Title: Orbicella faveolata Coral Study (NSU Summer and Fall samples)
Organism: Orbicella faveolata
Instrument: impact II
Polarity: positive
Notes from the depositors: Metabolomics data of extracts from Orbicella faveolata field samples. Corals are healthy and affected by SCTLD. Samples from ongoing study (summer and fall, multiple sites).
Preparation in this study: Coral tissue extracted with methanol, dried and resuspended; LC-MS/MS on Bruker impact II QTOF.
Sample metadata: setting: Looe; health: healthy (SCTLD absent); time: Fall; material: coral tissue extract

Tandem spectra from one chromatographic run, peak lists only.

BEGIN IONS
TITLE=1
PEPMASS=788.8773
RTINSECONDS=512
86.096 96
131.117 23
249.123 67
277.118 100
360.156 13
378.166 37
390.202 28
404.182 15
407.229 41
654.277 3
780.367 27
END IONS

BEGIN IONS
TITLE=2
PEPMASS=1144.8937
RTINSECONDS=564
152.070 7
277.118 41
474.186 100
1108.559 16
END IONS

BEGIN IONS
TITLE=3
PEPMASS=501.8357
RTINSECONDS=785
104.107 100
146.982 9
184.072 5
361.273 19
445.268 40
END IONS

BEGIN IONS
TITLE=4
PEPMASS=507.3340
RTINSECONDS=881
104.107 100
124.999 11
184.073 37
END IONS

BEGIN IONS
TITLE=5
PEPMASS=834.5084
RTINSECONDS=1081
86.096 4
137.059 9
184.073 100
249.185 7
277.180 41
617.477 4
649.503 4
802.484 4
834.511 16
END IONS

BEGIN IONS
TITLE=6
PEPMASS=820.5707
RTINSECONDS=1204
104.106 59
132.101 21
184.073 100
818.603 12
820.569 54
END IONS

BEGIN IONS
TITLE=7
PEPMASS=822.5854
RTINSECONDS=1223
104.106 93
132.101 31
184.072 42
820.567 8
822.584 100
END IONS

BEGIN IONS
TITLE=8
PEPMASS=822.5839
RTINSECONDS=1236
104.106 93
132.101 30
184.072 30
822.583 100
END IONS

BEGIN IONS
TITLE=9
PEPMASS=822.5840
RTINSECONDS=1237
104.106 83
132.101 29
184.072 26
822.585 100
END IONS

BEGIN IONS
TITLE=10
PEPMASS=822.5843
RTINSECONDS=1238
104.106 86
132.101 29
178.106 4
184.072 30
822.584 100
END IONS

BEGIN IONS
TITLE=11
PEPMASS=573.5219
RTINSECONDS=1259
85.101 5
179.142 56
349.273 18
573.523 100
END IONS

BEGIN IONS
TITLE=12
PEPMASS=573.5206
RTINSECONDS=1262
71.085 5
85.101 4
179.143 65
349.274 18
573.521 100
END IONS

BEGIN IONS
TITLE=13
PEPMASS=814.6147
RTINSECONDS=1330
86.097 5
184.073 79
535.270 15
814.616 100
END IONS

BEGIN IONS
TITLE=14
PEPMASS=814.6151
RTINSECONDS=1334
104.107 4
184.073 43
535.269 16
814.616 100
END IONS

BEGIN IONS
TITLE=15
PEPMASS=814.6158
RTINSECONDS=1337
104.107 4
184.073 47
535.271 22
814.617 100
END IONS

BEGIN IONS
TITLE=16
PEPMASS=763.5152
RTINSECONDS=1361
101.071 100
184.073 96
760.583 4
END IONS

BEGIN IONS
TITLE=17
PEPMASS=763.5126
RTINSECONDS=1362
101.071 100
184.073 76
END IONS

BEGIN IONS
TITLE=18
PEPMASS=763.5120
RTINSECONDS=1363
101.071 100
184.073 73
END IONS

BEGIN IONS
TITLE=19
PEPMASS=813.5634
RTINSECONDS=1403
86.097 4
184.073 100
535.270 38
813.565 55
END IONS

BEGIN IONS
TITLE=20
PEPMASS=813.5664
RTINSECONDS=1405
86.096 4
184.073 100
535.270 37
813.565 48
END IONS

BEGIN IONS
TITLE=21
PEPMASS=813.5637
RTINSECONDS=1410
86.096 6
184.073 100
535.271 34
813.567 49
END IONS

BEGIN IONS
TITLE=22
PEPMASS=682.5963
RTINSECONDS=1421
85.028 87
97.101 5
132.101 10
682.595 100
END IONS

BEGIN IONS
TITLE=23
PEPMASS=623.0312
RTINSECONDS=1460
125.991 8
186.964 5
229.922 4
248.981 3
267.942 4
269.938 9
274.933 5
287.949 5
289.944 12
290.929 7
309.953 4
311.948 6
329.960 7
331.955 20
333.951 6
349.966 5
351.961 15
353.957 8
371.970 5
373.966 7
393.972 38
395.969 7
413.979 24
415.974 22
455.989 32
457.985 10
475.996 39
477.992 53
540.009 100
541.011 14
558.019 41
623.035 43
END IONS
